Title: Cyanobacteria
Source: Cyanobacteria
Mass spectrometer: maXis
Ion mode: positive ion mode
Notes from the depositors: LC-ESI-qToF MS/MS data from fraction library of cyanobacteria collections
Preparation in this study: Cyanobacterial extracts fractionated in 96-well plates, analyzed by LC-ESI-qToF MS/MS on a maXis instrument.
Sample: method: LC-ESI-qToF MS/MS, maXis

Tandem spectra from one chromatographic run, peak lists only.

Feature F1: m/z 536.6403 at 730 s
strong (>30%): 282.1917 290.9398 299.1187 307.9452 337.0890 453.5023 504.5708 533.5815 534.0944 534.8241

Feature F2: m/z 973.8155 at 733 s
strong (>30%): 227.0601 363.0957 494.8045 495.8068 971.2041 972.1861
medium (5-30%): 431.1211 466.7656 567.1598 703.2065

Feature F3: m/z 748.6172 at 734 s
strong (>30%): 227.0589 228.1930 233.1921 251.2132 576.6575 666.8521 685.7692 689.8597 709.7198 710.7201

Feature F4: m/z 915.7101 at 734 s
strong (>30%): 591.5441 592.5456 677.6209
medium (5-30%): 476.4799 503.4835 531.4944 559.5040 637.5993 659.6059 678.6208

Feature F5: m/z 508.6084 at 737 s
strong (>30%): 139.1850 226.2601 227.0570 324.0018 375.4307 443.4306 454.0123 505.7180 505.7471 506.8015

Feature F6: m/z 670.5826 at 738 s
strong (>30%): 227.0609 446.4669 558.6435 559.6498
medium (5-30%): 159.0399 363.0968 431.1199 447.4694 559.7020 560.6562

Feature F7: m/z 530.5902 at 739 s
strong (>30%): 227.0606 528.7993
medium (5-30%): 157.8240 159.0422 208.1674 301.3571 363.1133 431.1464 527.6282 528.6401

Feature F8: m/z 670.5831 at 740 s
strong (>30%): 227.0606 446.4640 558.6461
medium (5-30%): 159.0404 334.2834 363.1011 431.1281 447.4659 559.6505 560.6447

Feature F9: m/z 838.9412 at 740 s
strong (>30%): 227.0600 431.1253
medium (5-30%): 159.0406 289.2801 295.0822 363.0982 567.1630 635.1794 703.2003 771.2143

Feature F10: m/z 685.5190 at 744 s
strong (>30%): 121.0816 135.0959 226.9541 285.9935 313.1623 466.5190 516.9109 573.8943 681.5308 682.7139

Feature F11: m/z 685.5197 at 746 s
strong (>30%): 272.2617 352.9894 433.4017 435.4138 449.2575 466.7562 479.2886 510.7185 617.6815 619.7164

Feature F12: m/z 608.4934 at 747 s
strong (>30%): 135.0654 277.3058 402.1283 508.7820 521.8367 522.8409 557.6644 592.0013 605.7463 605.8845

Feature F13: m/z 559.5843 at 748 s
strong (>30%): 227.0085 261.2187 308.3737 421.0096 431.0113 520.6892 556.3906 556.7053 557.4429 557.5792

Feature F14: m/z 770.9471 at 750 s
strong (>30%): 227.0032 363.0121 431.0143 499.0179 567.0280 635.0270
medium (5-30%): 108.1042 159.0000 447.4557 704.0364
